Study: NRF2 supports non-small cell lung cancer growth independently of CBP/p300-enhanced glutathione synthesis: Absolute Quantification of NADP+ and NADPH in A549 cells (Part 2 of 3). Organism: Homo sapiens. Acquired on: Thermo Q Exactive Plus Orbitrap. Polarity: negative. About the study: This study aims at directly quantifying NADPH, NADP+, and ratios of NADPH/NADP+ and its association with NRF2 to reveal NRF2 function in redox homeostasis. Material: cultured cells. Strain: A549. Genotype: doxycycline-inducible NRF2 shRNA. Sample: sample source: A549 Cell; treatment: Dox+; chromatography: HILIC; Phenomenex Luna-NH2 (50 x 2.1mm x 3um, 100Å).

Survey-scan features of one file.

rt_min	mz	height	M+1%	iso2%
5.93	154.941	1.2e5	-	-
5.93	172.952	8.8e4	-	-
5.93	155.002	3.9e5	-	-
5.93	132.982	3.4e5	-	-
5.97	155.947	1.8e6	-	-
5.97	175.043	1.5e6	-	-
5.97	365.054	5.0e5	-	-
5.97	250.361	9.3e4	-	-
5.97	132.982	3.6e5	-	-
6.00	209.041	6.5e4	-	-
6.01	76.970	2.9e5	-	-
6.02	73.030	3.8e5	-	-
6.05	60.017	2.0e6	-	-
6.05	94.981	1.1e6	-	-
6.05	154.954	1.2e5	-	-
6.05	132.982	3.9e5	-	-
6.05	155.002	3.8e5	-	-
6.06	173.958	1.2e6	-	-
6.06	154.943	1.4e5	-	-
6.06	142.021	1.4e6	-	-
6.06	94.981	1.1e6	-	-
6.06	365.556	2.4e5	-	-
6.07	61.018	1.8e6	-	-
6.11	141.012	2.3e5	-	-
6.11	154.941	1.3e5	-	-
6.11	173.958	1.1e6	-	-
6.11	76.970	2.8e5	-	-
6.11	172.951	9.8e4	-	-
6.12	60.017	1.8e6	-	-
6.12	94.981	1.1e6	-	-
6.13	60.017	1.8e6	-	-
6.13	132.982	4.0e5	-	-
6.13	83.025	1.8e5	-	-
6.14	155.947	1.9e6	-	-
6.14	216.989	9.0e4	-	-
6.15	76.970	3.2e5	-	-
6.16	61.018	1.9e6	-	-
6.16	60.017	1.8e6	-	-
6.17	173.958	1.2e6	-	-
6.17	61.989	1.0e6	-	-
6.19	60.017	1.7e6	-	-
6.20	172.951	9.4e4	-	-
6.21	154.941	1.1e5	-	-
6.23	60.017	1.8e6	4	-
6.24	175.043	1.4e6	-	-
6.24	173.958	1.2e6	-	-
6.24	94.981	1.1e6	-	-
6.24	76.970	2.9e5	-	-
6.24	376.045	1.3e5	-	-
6.25	61.018	2.0e6	-	-
6.26	60.017	1.8e6	-	-
6.28	76.970	2.9e5	-	-
6.30	155.947	1.6e6	-	-
6.31	61.018	1.9e6	-	-
6.32	173.958	1.1e6	-	-
6.32	172.951	9.4e4	-	-
6.32	83.025	1.8e5	-	-
6.32	172.952	8.9e4	-	-
6.34	173.958	1.1e6	-	-
6.34	388.945	1.1e5	-	-
6.35	94.981	1.1e6	-	-
6.36	127.002	2.0e6	-	-
6.36	60.017	1.9e6	-	-
6.36	132.982	4.2e5	-	-
6.36	155.947	1.8e6	-	-
6.36	175.043	1.3e6	-	-
6.36	173.958	1.2e6	-	-
6.36	76.970	3.2e5	-	-
6.36	172.951	9.4e4	-	-
6.37	61.018	1.9e6	-	-
6.38	60.017	1.9e6	-	-
6.40	94.981	1.1e6	-	-
6.40	154.942	1.3e5	-	-
6.40	154.954	1.1e5	-	-
6.41	175.043	1.4e6	-	-
6.41	173.958	1.2e6	-	-
6.41	73.030	3.9e5	-	-
6.41	61.021	6.7e4	-	-
6.43	60.017	1.9e6	-	-
6.43	73.030	3.8e5	-	-
6.43	83.025	1.8e5	-	-
6.43	172.951	8.4e4	-	-
6.44	155.947	1.7e6	-	-
6.44	94.981	1.1e6	-	-
6.45	61.018	1.9e6	-	-
6.48	94.981	1.1e6	-	-
6.48	155.947	1.7e6	-	-
6.48	96.970	1.2e5	-	-
6.48	142.017	9.4e4	-	-
6.52	60.017	1.9e6	4	-
6.52	95.981	6.7e4	-	-
6.53	61.018	2.0e6	-	-
6.53	175.043	1.5e6	-	-
6.53	173.958	1.3e6	-	-
6.53	76.970	3.5e5	-	-
6.53	99.007	2.1e5	-	-
6.53	172.951	1.0e5	-	-
6.53	142.017	8.6e4	-	-
6.54	83.025	2.0e5	-	-
6.56	61.989	1.0e6	-	-
